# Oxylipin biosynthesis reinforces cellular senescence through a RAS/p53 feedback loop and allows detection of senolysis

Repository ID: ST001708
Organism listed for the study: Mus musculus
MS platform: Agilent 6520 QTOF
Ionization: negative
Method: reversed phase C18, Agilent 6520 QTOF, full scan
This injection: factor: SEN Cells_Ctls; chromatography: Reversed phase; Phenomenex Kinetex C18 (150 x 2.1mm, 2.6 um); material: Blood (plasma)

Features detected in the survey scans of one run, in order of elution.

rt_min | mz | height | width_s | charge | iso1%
0.33 | 417.324 | 1.0e3 | 7 | - | -
0.42 | 299.002 | 7.7e2 | 7 | - | -
0.47 | 417.321 | 8.2e2 | 8 | - | -
0.65 | 114.990 | 1.1e3 | 30 | - | -
0.67 | 284.267 | 2.3e3 | 39 | - | -
0.79 | 281.246 | 1.2e3 | 13 | - | -
0.79 | 362.941 | 1.0e3 | 18 | - | -
0.82 | 232.974 | 8.0e2 | 15 | - | -
0.87 | 417.321 | 7.6e2 | 39 | - | -
0.89 | 102.975 | 1.5e3 | 27 | - | -
0.94 | 1112.986 | 8.7e2 | 23 | - | -
0.95 | 1055.944 | 1.5e3 | 52 | - | -
0.99 | 173.013 | 1.7e3 | 7 | - | -
1.00 | 180.974 | 1.9e3 | 4 | - | -
1.00 | 116.973 | 1.7e3 | 8 | - | -
1.00 | 176.988 | 8.5e2 | 31 | - | -
1.02 | 466.939 | 1.8e3 | 3 | - | -
1.02 | 150.999 | 1.7e3 | 11 | - | -
1.02 | 299.006 | 1.1e3 | 12 | - | -
1.05 | 146.981 | 1.6e3 | 8 | - | -
1.05 | 92.929 | 1.1e3 | 14 | - | -
1.05 | 174.003 | 9.3e2 | 9 | - | -
1.07 | 496.948 | 1.1e3 | 5 | - | -
1.07 | 171.025 | 8.5e2 | 9 | - | -
1.07 | 955.969 | 8.0e2 | 12 | - | -
1.11 | 1055.950 | 1.6e3 | 66 | - | -
1.11 | 156.982 | 1.3e3 | 6 | - | -
1.11 | 119.947 | 1.1e3 | 12 | - | -
1.16 | 168.836 | 1.4e3 | 13 | - | -
1.16 | 709.942 | 9.7e2 | 13 | - | -
1.17 | 170.832 | 2.1e3 | 11 | - | -
1.17 | 172.830 | 1.7e3 | 10 | - | -
1.17 | 160.843 | 1.2e3 | 9 | - | -
1.19 | 162.839 | 8.4e2 | 9 | - | -
1.21 | 172.942 | 1.0e3 | 18 | - | -
1.21 | 153.973 | 9.4e2 | 16 | - | -
1.22 | 248.849 | 8.2e2 | 9 | - | -
1.24 | 362.941 | 9.1e2 | 46 | - | -
1.32 | 983.010 | 1.1e3 | 9 | - | -
1.63 | 983.019 | 8.7e2 | 29 | - | -
1.74 | 966.000 | 1.3e3 | 40 | - | -
1.80 | 768.865 | 8.3e2 | 51 | 1 | 55
1.88 | 656.892 | 7.7e2 | 8 | - | -
1.93 | 417.321 | 9.8e2 | 79 | - | -
2.12 | 1055.953 | 1.4e3 | 38 | - | -
2.12 | 709.943 | 7.7e2 | 41 | - | -
2.13 | 101.000 | 8.2e2 | 7 | - | -
2.15 | 556.002 | 1.2e3 | 12 | - | -
2.22 | 268.953 | 1.0e3 | 8 | - | -
2.27 | 362.941 | 8.0e2 | 25 | - | -
2.38 | 362.938 | 1.0e3 | 13 | - | -
2.40 | 176.988 | 8.7e2 | 58 | - | -
2.47 | 268.955 | 8.4e2 | 18 | - | -
2.59 | 983.022 | 8.8e2 | 36 | - | -
2.59 | 232.974 | 8.5e2 | 15 | - | -
2.69 | 226.978 | 9.3e2 | 12 | - | -
2.75 | 176.987 | 8.7e2 | 11 | - | -
2.77 | 156.982 | 9.4e2 | 20 | - | -
2.81 | 172.942 | 7.7e2 | 20 | - | -
2.84 | 792.858 | 1.0e3 | 19 | - | -
2.99 | 417.322 | 9.5e2 | 115 | - | -
3.01 | 284.266 | 2.1e3 | 10 | - | -
3.02 | 170.944 | 2.1e3 | 6 | - | -
3.07 | 268.954 | 8.6e2 | 18 | - | -
3.09 | 281.248 | 1.3e3 | 68 | - | -
3.09 | 680.036 | 9.7e2 | 133 | - | -
3.19 | 792.860 | 8.4e2 | 10 | - | -
3.26 | 249.963 | 1.6e3 | 143 | - | -
3.29 | 117.055 | 1.2e3 | 12 | - | -
3.36 | 841.967 | 8.2e2 | 35 | - | -
3.39 | 709.946 | 9.2e2 | 20 | - | -
3.48 | 176.991 | 9.2e2 | 15 | - | -
3.51 | 768.863 | 9.3e2 | 58 | - | -
3.55 | 281.248 | 1.0e3 | 49 | - | -
3.65 | 226.978 | 9.0e2 | 45 | - | -
3.71 | 1122.017 | 9.7e2 | 18 | - | -
4.05 | 680.033 | 7.9e2 | 21 | - | -
4.07 | 173.013 | 1.3e3 | 9 | - | -
4.07 | 176.988 | 1.1e3 | 22 | - | -
4.10 | 281.246 | 1.0e3 | 20 | - | -
4.14 | 1112.987 | 1.0e3 | 44 | - | -
4.19 | 114.990 | 1.2e3 | 7 | - | -
4.27 | 173.012 | 9.1e2 | 10 | - | -
4.34 | 1055.951 | 1.5e3 | 14 | - | -
4.51 | 117.056 | 1.1e3 | 29 | - | -
4.56 | 281.247 | 9.9e2 | 15 | - | -
4.56 | 232.974 | 7.9e2 | 18 | - | -
4.62 | 173.014 | 1.1e3 | 6 | - | -
4.64 | 93.034 | 8.9e2 | 16 | - | -
4.67 | 176.988 | 8.9e2 | 16 | - | -
4.69 | 172.940 | 8.8e2 | 47 | - | -
4.81 | 792.858 | 1.3e3 | 48 | - | -
4.84 | 172.943 | 8.1e2 | 9 | - | -
4.86 | 226.978 | 8.3e2 | 15 | - | -
4.91 | 1036.991 | 8.3e2 | 16 | - | -
5.06 | 281.249 | 1.3e3 | 24 | - | -
5.15 | 176.988 | 1.1e3 | 14 | - | -
5.18 | 556.001 | 1.5e3 | 79 | - | -
5.25 | 1055.951 | 1.6e3 | 49 | - | -
5.31 | 417.322 | 8.0e2 | 79 | - | -
5.35 | 1112.994 | 9.3e2 | 5 | - | -
5.36 | 117.056 | 1.1e3 | 29 | - | -
5.43 | 102.976 | 1.7e3 | 67 | - | -
5.43 | 173.012 | 8.8e2 | 30 | - | -
5.47 | 362.941 | 1.2e3 | 27 | - | -
5.65 | 156.982 | 9.9e2 | 26 | - | -
5.67 | 680.032 | 1.1e3 | 15 | - | -
5.72 | 983.021 | 8.3e2 | 21 | - | -
5.77 | 1036.993 | 9.1e2 | 27 | - | -
5.80 | 1112.985 | 9.3e2 | 26 | - | -
6.02 | 498.917 | 8.0e2 | 42 | - | -
6.05 | 176.988 | 1.0e3 | 26 | - | -
6.07 | 983.023 | 8.5e2 | 9 | - | -
6.26 | 176.988 | 7.6e2 | 14 | - | -
6.32 | 194.987 | 1.7e3 | 13 | - | -
6.37 | 417.322 | 1.1e3 | 12 | - | -
6.39 | 156.981 | 9.2e2 | 52 | - | -
6.49 | 281.249 | 1.0e3 | 40 | - | -
6.59 | 173.011 | 1.1e3 | 12 | - | -
6.63 | 362.941 | 8.9e2 | 20 | - | -
6.73 | 1036.994 | 8.2e2 | 71 | - | -
6.78 | 281.250 | 9.7e2 | 21 | - | -
6.83 | 417.321 | 7.6e2 | 45 | - | -
6.93 | 1055.936 | 9.3e2 | 32 | - | -
6.96 | 249.962 | 1.3e3 | 12 | - | -
7.03 | 656.885 | 1.7e3 | 12 | - | -
7.10 | 176.988 | 9.0e2 | 46 | - | -
7.17 | 268.955 | 9.2e2 | 51 | - | -
7.23 | 792.860 | 1.1e3 | 14 | - | -
7.27 | 249.964 | 1.6e3 | 27 | - | -
7.35 | 362.941 | 9.6e2 | 47 | - | -
7.38 | 281.248 | 1.5e3 | 24 | - | -
7.40 | 170.944 | 2.0e3 | 17 | - | -
7.44 | 983.020 | 8.4e2 | 17 | - | -
7.54 | 117.055 | 1.4e3 | 20 | - | -
7.69 | 226.978 | 1.1e3 | 58 | - | -
7.76 | 173.013 | 1.0e3 | 23 | - | -
7.91 | 173.011 | 8.6e2 | 10 | - | -
7.99 | 983.021 | 9.9e2 | 20 | - | -
8.07 | 172.941 | 1.0e3 | 38 | - | -
8.14 | 226.978 | 9.2e2 | 12 | - | -
8.16 | 249.964 | 1.5e3 | 76 | - | -
8.21 | 1055.939 | 9.4e2 | 21 | - | -
8.21 | 156.983 | 9.3e2 | 16 | - | -
8.26 | 173.014 | 9.1e2 | 35 | - | -
8.34 | 656.884 | 1.9e3 | 10 | - | -
8.34 | 792.861 | 1.0e3 | 41 | - | -
8.34 | 417.321 | 8.4e2 | 15 | - | -
8.36 | 556.003 | 1.6e3 | 15 | - | -
8.39 | 226.977 | 1.5e3 | 18 | - | -
8.48 | 114.989 | 1.2e3 | 9 | - | -
8.65 | 983.016 | 8.2e2 | 16 | - | -
8.65 | 1036.994 | 8.1e2 | 28 | - | -
8.68 | 768.864 | 8.7e2 | 9 | 1 | 57
8.70 | 656.886 | 1.8e3 | 14 | - | -
8.70 | 218.006 | 8.3e2 | 39 | - | -
8.73 | 1055.955 | 1.3e3 | 13 | - | -
8.80 | 792.859 | 9.6e2 | 15 | - | -
8.83 | 172.941 | 8.9e2 | 42 | - | -
8.88 | 144.045 | 8.8e2 | 6 | - | -
8.95 | 226.978 | 1.4e3 | 27 | - | -
8.95 | 281.249 | 1.3e3 | 54 | - | -
8.98 | 101.003 | 1.4e3 | 180 | - | -
8.98 | 1055.941 | 1.2e3 | 24 | - | -
9.00 | 656.886 | 2.1e3 | 8 | - | -
9.12 | 151.040 | 2.0e3 | 13 | - | -
9.19 | 108.021 | 2.2e3 | 6 | - | -
9.37 | 176.989 | 8.5e2 | 33 | - | -
9.44 | 1055.950 | 1.6e3 | 20 | - | -
9.46 | 521.916 | 7.7e2 | 12 | - | -
9.49 | 249.964 | 1.7e3 | 104 | - | -
9.56 | 171.101 | 1.5e3 | 22 | - | -
9.56 | 680.035 | 1.0e3 | 245 | - | -
9.56 | 792.859 | 8.8e2 | 93 | - | -
9.59 | 156.981 | 8.9e2 | 67 | - | -
9.62 | 281.249 | 1.3e3 | 12 | - | -
9.64 | 1055.955 | 1.5e3 | 29 | - | -
9.69 | 1112.983 | 1.1e3 | 8 | - | -
9.69 | 176.988 | 1.1e3 | 24 | - | -
9.71 | 226.978 | 1.6e3 | 21 | - | -
9.79 | 87.008 | 1.1e3 | 22 | - | -
9.81 | 125.097 | 1.8e3 | 9 | - | -
9.81 | 983.014 | 8.6e2 | 8 | - | -
9.83 | 116.972 | 8.0e2 | 64 | - | -
9.88 | 173.013 | 7.9e2 | 29 | - | -
10.01 | 417.321 | 1.0e3 | 21 | - | -
10.03 | 156.982 | 9.0e2 | 21 | - | -
10.06 | 680.035 | 1.1e3 | 30 | - | -
10.06 | 1036.984 | 9.0e2 | 16 | - | -
10.08 | 173.014 | 8.0e2 | 10 | - | -
10.13 | 127.040 | 8.0e2 | 7 | - | -
10.13 | 121.030 | 8.0e2 | 27 | - | -
10.16 | 171.102 | 1.5e3 | 14 | - | -
10.21 | 173.116 | 2.0e3 | 6 | - | -
10.26 | 656.885 | 1.6e3 | 26 | - | -
10.30 | 83.049 | 7.6e2 | 16 | - | -
10.33 | 281.248 | 1.4e3 | 78 | - | -
10.36 | 218.934 | 9.2e2 | 13 | - | -
10.45 | 1112.986 | 8.6e2 | 14 | - | -
10.47 | 656.889 | 1.3e3 | 6 | - | -
10.53 | 768.865 | 8.7e2 | 35 | - | -
10.60 | 176.987 | 1.3e3 | 29 | - | -
10.63 | 127.040 | 7.7e2 | 10 | - | -
10.67 | 656.883 | 1.6e3 | 22 | - | -
10.67 | 983.020 | 8.5e2 | 15 | - | -
10.67 | 1036.993 | 8.4e2 | 40 | - | -
10.70 | 1112.979 | 7.7e2 | 14 | - | -
10.72 | 362.940 | 9.5e2 | 30 | - | -
10.73 | 156.982 | 8.8e2 | 39 | - | -
10.84 | 983.015 | 8.3e2 | 10 | - | -
10.85 | 114.988 | 9.5e2 | 9 | - | -
10.85 | 173.013 | 8.0e2 | 10 | - | -
10.87 | 218.932 | 1.2e3 | 29 | - | -
10.89 | 362.944 | 1.0e3 | 18 | - | -
10.90 | 127.040 | 7.8e2 | 20 | - | -
10.94 | 268.953 | 8.8e2 | 15 | - | -
10.95 | 249.966 | 9.6e2 | 8 | - | -
10.97 | 966.000 | 1.3e3 | 33 | - | -
11.07 | 242.176 | 2.3e3 | 6 | - | -
11.19 | 172.941 | 1.1e3 | 86 | - | -
11.29 | 249.963 | 1.5e3 | 93 | - | -
11.32 | 199.169 | 1.3e3 | 18 | - | -
11.39 | 1055.937 | 8.2e2 | 10 | 1 | 53
11.46 | 102.976 | 8.7e2 | 34 | - | -
11.48 | 1036.996 | 1.1e3 | 15 | - | -
11.53 | 541.228 | 2.3e3 | 15 | - | -
11.53 | 983.014 | 8.0e2 | 13 | - | -
11.58 | 427.235 | 1.6e3 | 10 | - | -
11.59 | 268.955 | 1.1e3 | 20 | - | -
11.68 | 218.932 | 1.4e3 | 20 | - | -
11.69 | 411.186 | 7.7e2 | 10 | - | -
11.71 | 87.045 | 8.4e2 | 21 | - | -
11.73 | 983.025 | 9.8e2 | 28 | - | -
11.76 | 115.076 | 7.7e2 | 18 | - | -
11.83 | 213.147 | 1.1e3 | 8 | - | -
11.85 | 223.028 | 1.7e3 | 12 | - | -
11.85 | 268.954 | 9.9e2 | 27 | - | -
11.85 | 235.123 | 9.5e2 | 7 | - | -
11.90 | 1055.940 | 1.0e3 | 19 | - | -
11.90 | 221.154 | 9.0e2 | 12 | - | -
11.93 | 344.979 | 1.0e3 | 16 | - | -
11.98 | 280.983 | 2.1e3 | 20 | - | -
12.00 | 768.864 | 8.1e2 | 38 | - | -
12.00 | 173.013 | 8.0e2 | 30 | - | -
12.01 | 93.035 | 1.9e3 | 9 | - | -
12.03 | 199.077 | 1.2e3 | 9 | - | -
12.10 | 127.040 | 8.5e2 | 22 | - | -
12.17 | 556.007 | 8.4e2 | 11 | - | -
12.20 | 556.001 | 1.3e3 | 19 | - | -
12.22 | 176.989 | 8.9e2 | 37 | - | -
12.23 | 216.935 | 1.4e3 | 21 | - | -
12.23 | 362.937 | 1.1e3 | 11 | - | -
12.27 | 1055.950 | 1.4e3 | 14 | - | -
12.28 | 218.933 | 1.4e3 | 33 | - | -
12.37 | 268.952 | 8.1e2 | 14 | - | -
12.38 | 216.932 | 1.3e3 | 5 | - | -
12.40 | 436.283 | 7.9e2 | 8 | - | -
12.45 | 172.940 | 9.4e2 | 13 | - | -
12.54 | 966.001 | 1.4e3 | 22 | - | -
12.54 | 528.271 | 1.0e3 | 8 | - | -
12.55 | 249.966 | 9.3e2 | 9 | - | -
12.57 | 139.075 | 9.7e2 | 13 | - | -
12.60 | 552.272 | 1.3e3 | 6 | - | -
12.60 | 642.576 | 9.5e2 | 12 | - | -
12.67 | 223.028 | 1.3e3 | 9 | - | -
12.69 | 716.521 | 1.9e3 | 9 | - | -
12.69 | 1036.991 | 1.2e3 | 30 | - | -
12.69 | 417.322 | 1.1e3 | 109 | - | -
12.70 | 169.085 | 8.3e2 | 22 | - | -
12.74 | 794.409 | 1.1e3 | 33 | - | -
12.74 | 1055.937 | 1.0e3 | 7 | 1 | 67
12.74 | 846.676 | 1.0e3 | 21 | 1 | 36
12.74 | 878.502 | 9.9e2 | 27 | - | -
12.74 | 755.567 | 9.6e2 | 24 | - | -
12.74 | 652.504 | 9.0e2 | 27 | - | -
12.74 | 329.175 | 8.8e2 | 12 | - | -
12.74 | 498.915 | 7.9e2 | 17 | - | -
12.76 | 643.575 | 1.0e3 | 24 | - | -
12.77 | 490.327 | 2.1e3 | 22 | - | -
12.77 | 1112.984 | 1.1e3 | 111 | - | -
12.77 | 841.966 | 8.7e2 | 41 | - | -
12.79 | 702.596 | 2.1e3 | 33 | 1 | 59
12.79 | 823.444 | 1.8e3 | 33 | - | -
12.79 | 934.564 | 1.5e3 | 12 | 1 | 42
12.79 | 892.600 | 9.6e2 | 14 | - | -
12.81 | 329.286 | 1.6e3 | 31 | - | -
12.82 | 768.549 | 1.9e3 | 56 | - | -
12.82 | 103.040 | 1.8e3 | 24 | - | -
12.82 | 714.507 | 1.5e3 | 8 | - | -
12.82 | 699.558 | 1.4e3 | 31 | - | -
12.82 | 700.549 | 1.1e3 | 29 | - | -
12.84 | 864.577 | 1.7e3 | 18 | 1 | 55
12.84 | 906.533 | 1.3e3 | 42 | - | -
12.84 | 766.375 | 1.0e3 | 39 | - | -
12.84 | 215.159 | 8.3e2 | 9 | - | -
12.86 | 642.576 | 1.9e3 | 27 | - | -
12.86 | 804.562 | 1.5e3 | 21 | - | -
12.86 | 141.089 | 7.6e2 | 40 | - | -
12.87 | 790.540 | 1.8e3 | 49 | - | -
12.87 | 729.592 | 1.5e3 | 33 | - | -
12.87 | 741.525 | 8.1e2 | 64 | - | -
12.89 | 339.324 | 9.7e2 | 23 | - | -
12.89 | 845.673 | 8.8e2 | 15 | - | -
12.89 | 792.556 | 8.5e2 | 26 | - | -
12.89 | 907.538 | 8.0e2 | 15 | - | -
12.89 | 850.473 | 7.9e2 | 24 | - | -
12.91 | 115.075 | 1.7e3 | 18 | - | -
12.91 | 747.625 | 1.0e3 | 28 | - | -
12.92 | 701.553 | 7.9e2 | 31 | - | -
12.94 | 775.554 | 1.6e3 | 20 | - | -
12.94 | 789.550 | 1.2e3 | 40 | - | -
12.94 | 709.944 | 9.5e2 | 66 | - | -
12.94 | 199.169 | 8.4e2 | 17 | - | -
12.96 | 537.508 | 2.3e3 | 18 | 1 | 26
12.96 | 236.105 | 2.3e3 | 14 | - | -
12.96 | 816.568 | 8.1e2 | 58 | - | -
12.97 | 304.236 | 1.5e3 | 21 | - | -
12.97 | 281.247 | 1.4e3 | 62 | - | -
12.97 | 730.544 | 1.3e3 | 17 | - | -
12.97 | 756.554 | 8.3e2 | 29 | - | -
12.99 | 868.608 | 1.3e3 | 43 | 1 | 59
13.01 | 742.539 | 1.9e3 | 66 | - | -
13.01 | 768.865 | 1.0e3 | 89 | - | -
13.01 | 85.030 | 8.4e2 | 97 | - | -
13.02 | 791.542 | 8.8e2 | 22 | - | -
13.04 | 892.606 | 9.6e2 | 54 | 1 | 45
13.04 | 825.616 | 7.8e2 | 7 | - | -
13.06 | 740.523 | 1.7e3 | 66 | - | -
13.06 | 99.045 | 1.3e3 | 27 | - | -
13.08 | 96.960 | 8.7e2 | 51 | - | -
13.09 | 804.572 | 1.4e3 | 12 | - | -
13.09 | 790.552 | 1.0e3 | 24 | - | -
13.09 | 831.567 | 9.8e2 | 21 | - | -
13.11 | 776.556 | 1.4e3 | 57 | 1 | 54
13.11 | 192.114 | 1.0e3 | 32 | - | -
13.13 | 235.122 | 2.0e3 | 13 | - | -
13.14 | 384.937 | 2.0e3 | 10 | - | -
13.14 | 775.550 | 1.7e3 | 33 | - | -
13.14 | 587.265 | 9.4e2 | 12 | - | -
13.14 | 498.918 | 9.1e2 | 44 | - | -
13.14 | 629.269 | 8.3e2 | 21 | - | -
13.14 | 1122.019 | 8.3e2 | 95 | - | -
13.16 | 794.570 | 1.0e3 | 47 | - | -
13.18 | 97.066 | 1.5e3 | 30 | - | -
13.18 | 730.540 | 1.2e3 | 19 | - | -
13.18 | 747.516 | 1.0e3 | 60 | - | -
13.18 | 139.039 | 7.9e2 | 11 | - | -
13.19 | 814.559 | 1.9e3 | 44 | - | -
13.21 | 87.009 | 1.7e3 | 34 | - | -
13.23 | 281.248 | 1.5e3 | 18 | - | -
13.23 | 139.076 | 1.4e3 | 36 | - | -
13.23 | 129.056 | 1.4e3 | 38 | - | -
13.23 | 153.087 | 9.9e2 | 9 | - | -
13.24 | 830.555 | 1.1e3 | 8 | - | -
13.24 | 241.141 | 9.6e2 | 15 | - | -
13.24 | 269.155 | 9.2e2 | 11 | - | -
13.28 | 792.553 | 8.6e2 | 32 | - | -
13.29 | 804.564 | 1.1e3 | 7 | 1 | 60
13.29 | 319.137 | 9.5e2 | 23 | - | -
13.31 | 127.040 | 2.0e3 | 45 | - | -
13.31 | 314.151 | 8.3e2 | 16 | - | -
13.33 | 714.508 | 1.6e3 | 48 | - | -
13.33 | 115.039 | 8.7e2 | 76 | - | -
13.34 | 788.547 | 2.0e3 | 8 | - | -
13.34 | 746.513 | 1.6e3 | 66 | - | -
13.34 | 815.562 | 1.5e3 | 32 | - | -
13.36 | 223.025 | 9.4e2 | 18 | - | -
13.36 | 333.208 | 8.6e2 | 13 | - | -
13.36 | 153.088 | 8.6e2 | 13 | - | -
13.38 | 127.072 | 7.9e2 | 28 | - | -
13.39 | 227.988 | 1.9e3 | 14 | - | -
13.41 | 269.160 | 1.0e3 | 14 | - | -
13.43 | 83.051 | 1.2e3 | 45 | - | -
13.43 | 169.087 | 9.9e2 | 26 | - | -
13.45 | 788.542 | 1.8e3 | 9 | - | -
13.46 | 763.595 | 1.6e3 | 22 | - | -
13.48 | 125.095 | 8.7e2 | 16 | - | -
13.50 | 499.202 | 1.2e3 | 18 | - | -
13.50 | 329.177 | 1.0e3 | 9 | - | -
13.50 | 629.268 | 1.0e3 | 21 | - | -
13.50 | 842.586 | 7.7e2 | 34 | - | -
13.51 | 93.034 | 9.5e2 | 30 | - | -
13.51 | 121.030 | 9.3e2 | 37 | - | -
13.51 | 179.106 | 7.9e2 | 12 | - | -
13.51 | 1036.997 | 7.7e2 | 29 | - | -
13.53 | 689.559 | 1.6e3 | 36 | - | -
13.53 | 209.151 | 7.9e2 | 20 | - | -
13.53 | 167.070 | 7.9e2 | 28 | - | -
13.55 | 143.107 | 2.0e3 | 11 | - | -
13.56 | 101.061 | 1.1e3 | 82 | - | -
13.56 | 157.085 | 8.0e2 | 39 | - | -
13.58 | 155.070 | 1.2e3 | 14 | - | -
13.58 | 268.955 | 1.2e3 | 40 | - | -
13.58 | 137.061 | 7.9e2 | 11 | - | -
13.60 | 485.204 | 1.2e3 | 11 | - | -
13.60 | 515.205 | 1.1e3 | 21 | - | -
13.60 | 983.031 | 8.3e2 | 10 | - | -
13.63 | 118.991 | 9.7e2 | 11 | - | -
13.63 | 171.098 | 8.1e2 | 16 | - | -
13.66 | 249.185 | 1.8e3 | 13 | - | -
